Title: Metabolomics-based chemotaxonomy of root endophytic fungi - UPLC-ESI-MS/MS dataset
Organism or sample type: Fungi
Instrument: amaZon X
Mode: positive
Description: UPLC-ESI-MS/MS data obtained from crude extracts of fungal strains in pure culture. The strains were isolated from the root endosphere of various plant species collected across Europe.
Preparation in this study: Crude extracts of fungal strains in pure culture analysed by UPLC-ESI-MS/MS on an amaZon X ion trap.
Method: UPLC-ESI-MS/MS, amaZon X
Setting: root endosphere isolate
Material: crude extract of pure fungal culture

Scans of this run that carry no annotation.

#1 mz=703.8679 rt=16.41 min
mz = np.array([232.132,263.127,350.190,351.107,419.137,471.405,525.399,569.409,577.268,578.376])
intensity = np.array([400,115,999,106,174,90,141,249,756,150])

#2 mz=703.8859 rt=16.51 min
mz = np.array([232.115,350.140,351.215,404.324,471.348,477.228,555.292,569.280,577.229,578.220])
intensity = np.array([161,999,113,72,66,163,100,86,542,190])

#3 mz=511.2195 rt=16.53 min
mz = np.array([283.109,296.249,297.364,327.161,343.080,380.257,440.385,467.348,492.463,493.224])
intensity = np.array([343,311,514,250,226,349,999,480,316,230])

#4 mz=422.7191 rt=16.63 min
mz = np.array([134.057,148.091,296.264,322.301,323.171,336.244,337.261,350.293,351.240,364.247])
intensity = np.array([128,131,71,101,51,999,267,144,62,33])

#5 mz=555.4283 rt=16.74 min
mz = np.array([297.024,327.210,423.054,482.468,493.255,509.313,511.315,513.273,537.289,539.249])
intensity = np.array([508,841,373,470,421,383,842,369,658,999])

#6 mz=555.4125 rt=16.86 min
mz = np.array([322.339,323.142,467.235,483.358,509.332,511.237,537.101,537.458,538.402,539.412])
intensity = np.array([500,648,559,578,659,999,479,982,993,507])

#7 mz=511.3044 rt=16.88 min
mz = np.array([285.104,296.344,297.274,327.227,343.133,465.301,466.307,467.241,491.337,495.320])
intensity = np.array([344,405,999,366,429,368,566,686,496,364])

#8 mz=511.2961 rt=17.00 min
mz = np.array([283.111,296.321,297.332,343.101,368.277,371.193,465.393,467.169,494.517,495.301])
intensity = np.array([591,613,999,542,263,259,382,603,342,415])

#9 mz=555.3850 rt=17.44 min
mz = np.array([296.315,299.196,301.361,371.120,387.203,427.366,482.428,493.317,511.178,512.147])
intensity = np.array([467,609,431,336,360,619,972,336,999,388])

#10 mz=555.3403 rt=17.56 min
mz = np.array([259.058,327.147,350.417,371.122,482.398,511.099,511.324,535.369,537.226,539.362])
intensity = np.array([520,746,563,791,931,999,664,576,772,732])

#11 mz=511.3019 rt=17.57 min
mz = np.array([177.085,283.012,296.295,297.318,327.133,467.191,469.207,491.295,493.237,495.131])
intensity = np.array([261,258,992,999,378,489,254,294,457,329])

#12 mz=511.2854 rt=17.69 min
mz = np.array([283.079,285.202,296.314,297.274,327.083,343.059,428.222,467.153,491.374,493.315])
intensity = np.array([140,140,746,999,300,219,205,237,202,165])

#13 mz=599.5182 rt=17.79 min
mz = np.array([358.152,359.092,386.121,388.125,449.193,511.081,526.619,527.433,555.204,581.343])
intensity = np.array([361,266,999,234,289,290,222,338,699,259])

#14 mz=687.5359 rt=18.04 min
mz = np.array([405.204,515.410,640.236,643.228,656.519,668.401,669.360,669.556,670.410,685.579])
intensity = np.array([509,874,542,579,999,524,724,615,646,683])

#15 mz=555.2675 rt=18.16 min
mz = np.array([467.177,511.151,512.193,525.041,526.026,537.393,539.079,540.856,542.335,553.287])
intensity = np.array([383,317,427,522,536,342,999,285,275,329])

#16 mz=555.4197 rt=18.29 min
mz = np.array([449.176,487.522,493.278,511.212,524.964,525.946,536.142,538.480,539.115,543.744])
intensity = np.array([202,199,236,323,289,220,215,206,999,310])

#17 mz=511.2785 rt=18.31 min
mz = np.array([362.826,456.333,465.964,467.170,480.577,489.131,491.897,492.982,493.239,497.243])
intensity = np.array([356,437,284,999,315,302,357,428,287,418])

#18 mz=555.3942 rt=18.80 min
mz = np.array([362.848,423.233,492.023,512.930,525.973,528.366,537.245,544.804,545.091,546.930])
intensity = np.array([999,652,696,878,513,494,500,549,825,473])

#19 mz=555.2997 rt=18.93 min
mz = np.array([492.534,494.205,510.731,511.164,512.278,519.241,523.624,535.510,536.362,539.860])
intensity = np.array([361,349,472,999,349,332,303,347,361,368])

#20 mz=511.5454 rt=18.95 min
mz = np.array([467.217,482.059,484.698,488.693,489.679,489.938,491.553,491.934,493.033,501.173])
intensity = np.array([612,648,613,766,616,757,727,978,736,999])

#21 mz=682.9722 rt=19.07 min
mz = np.array([210.091,211.047,228.116,229.107,328.078,555.283,556.352,654.324,665.278,666.236])
intensity = np.array([999,90,329,90,117,458,85,90,606,315])

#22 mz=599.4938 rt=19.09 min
mz = np.array([173.115,393.054,513.960,525.254,546.522,555.236,564.335,580.118,583.834,589.209])
intensity = np.array([462,448,429,777,519,999,528,471,484,396])

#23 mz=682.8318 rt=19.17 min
mz = np.array([200.053,210.111,211.087,228.181,455.253,456.208,555.256,556.248,665.238,666.382])
intensity = np.array([150,999,209,392,247,223,431,288,752,361])

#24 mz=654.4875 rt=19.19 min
mz = np.array([196.078,210.034,214.127,427.246,527.182,541.058,566.428,625.460,626.291,642.155])
intensity = np.array([958,999,248,468,747,263,259,210,386,265])

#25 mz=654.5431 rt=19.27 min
mz = np.array([196.108,210.128,214.117,228.092,423.210,441.224,527.259,541.243,596.448,625.640])
intensity = np.array([898,999,633,195,231,333,294,264,221,229])

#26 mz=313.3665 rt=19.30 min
mz = np.array([103.099,123.043,250.084,255.147,257.115,265.985,271.147,290.095,294.334,296.286])
intensity = np.array([121,173,140,165,210,183,122,143,129,999])

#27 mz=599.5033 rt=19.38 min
mz = np.array([394.304,398.867,447.660,493.209,510.116,534.992,555.244,556.304,557.963,582.277])
intensity = np.array([509,740,483,560,452,482,999,517,614,739])

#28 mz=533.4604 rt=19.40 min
mz = np.array([283.113,339.110,489.240,495.053,508.874,513.116,515.537,521.265,523.426,529.023])
intensity = np.array([588,593,517,999,668,386,341,741,394,307])
